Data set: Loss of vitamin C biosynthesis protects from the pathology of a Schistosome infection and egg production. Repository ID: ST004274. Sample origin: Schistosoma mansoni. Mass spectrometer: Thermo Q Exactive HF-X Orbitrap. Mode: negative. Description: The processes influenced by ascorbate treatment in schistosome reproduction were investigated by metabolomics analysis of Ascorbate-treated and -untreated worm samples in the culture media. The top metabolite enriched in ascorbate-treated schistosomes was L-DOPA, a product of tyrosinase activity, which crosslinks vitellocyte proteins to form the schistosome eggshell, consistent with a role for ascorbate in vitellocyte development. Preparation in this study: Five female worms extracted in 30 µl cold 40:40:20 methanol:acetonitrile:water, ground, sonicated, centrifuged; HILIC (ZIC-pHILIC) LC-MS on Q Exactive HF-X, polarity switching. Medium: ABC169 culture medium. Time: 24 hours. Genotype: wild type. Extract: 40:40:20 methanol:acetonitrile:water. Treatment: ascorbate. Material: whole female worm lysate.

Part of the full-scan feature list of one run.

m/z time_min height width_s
72.993 4.64 1.5e5 30
235.014 4.64 1.4e5 26
116.043 4.64 9.9e4 8
103.022 4.64 9.7e4 26
218.103 4.66 1.6e6 31
173.093 4.66 7.5e5 14
115.004 4.66 3.5e5 21
117.001 4.66 1.9e5 26
232.033 4.66 1.9e5 26
94.972 4.66 1.4e5 14
223.020 4.66 1.2e5 33
239.140 4.66 1.2e5 25
112.988 4.66 1.1e5 26
278.115 4.66 1.0e5 13
221.093 4.68 1.8e5 10
146.025 4.68 1.5e5 72
255.310 4.68 1.2e5 25
255.159 4.68 1.1e5 22
152.047 4.68 9.8e4 30
217.119 4.70 3.0e6 6
135.031 4.70 2.0e6 6
116.025 4.70 2.2e5 26
105.019 4.70 9.7e4 5
197.046 4.70 9.6e4 14
142.998 4.72 7.2e5 7
169.098 4.72 6.6e5 26
92.975 4.72 3.6e5 13
307.112 4.72 2.0e5 30
244.130 4.72 1.6e5 22
253.131 4.72 1.4e5 26
226.013 4.72 1.2e5 29
101.061 4.74 2.5e6 7
267.146 4.74 1.1e6 11
158.989 4.74 3.0e5 32
232.976 4.74 2.8e5 11
242.967 4.74 2.3e5 19
174.992 4.74 1.7e5 14
219.081 4.74 1.5e5 11
173.046 4.74 1.2e5 27
87.010 4.75 4.7e5 11
255.237 4.75 3.2e5 17
152.035 4.75 1.4e5 10
260.104 4.75 9.9e4 13
160.061 4.77 5.9e5 27
179.029 4.77 4.7e5 27
225.088 4.77 1.8e5 17
141.048 4.77 1.8e5 29
205.065 4.77 1.6e5 10
196.056 4.77 1.5e5 19
262.955 4.77 1.4e5 31
199.073 4.77 1.1e5 31
155.002 4.79 1.9e6 7
148.015 4.79 1.2e6 26
217.003 4.79 1.0e6 27
133.051 4.79 7.6e5 15
195.033 4.79 6.1e5 9
258.146 4.79 5.0e5 10
240.970 4.79 3.7e5 27
71.014 4.79 3.6e5 11
199.038 4.79 3.4e5 27
344.108 4.79 3.3e5 10
74.025 4.79 2.4e5 9
102.020 4.79 2.2e5 32
338.088 4.79 2.1e5 10
259.074 4.79 1.2e5 21
246.981 4.79 1.0e5 31
237.092 4.81 2.3e6 16
165.075 4.81 1.7e6 9
89.024 4.81 1.3e6 38
132.012 4.81 7.7e5 9
244.965 4.81 1.7e5 27
187.061 4.81 1.2e5 19
112.040 4.81 1.2e5 55
225.411 4.81 1.1e5 11
204.064 4.81 1.1e5 7
119.036 4.83 2.4e5 7
126.905 4.83 9.7e4 9
164.035 4.83 9.5e4 7
101.061 4.85 2.7e6 10
164.112 4.95 2.0e5 11
94.981 4.96 6.0e5 11
135.971 4.96 5.9e5 9
325.184 4.96 4.0e5 5
311.169 4.96 3.8e5 5
339.200 4.96 2.0e5 5
130.084 4.96 1.4e5 5
177.040 4.96 1.2e5 7
297.153 4.96 1.2e5 6
101.061 4.98 2.2e6 17
201.026 4.98 1.7e6 11
155.002 4.98 1.5e6 7
89.024 4.98 1.4e6 6
165.019 4.98 9.0e5 10
102.056 4.98 8.4e5 13
254.016 4.98 8.2e5 8
134.047 4.98 8.1e5 19
162.940 4.98 6.6e5 8
246.075 4.98 6.6e5 8
281.151 4.98 3.8e5 8
244.130 4.98 3.4e5 8
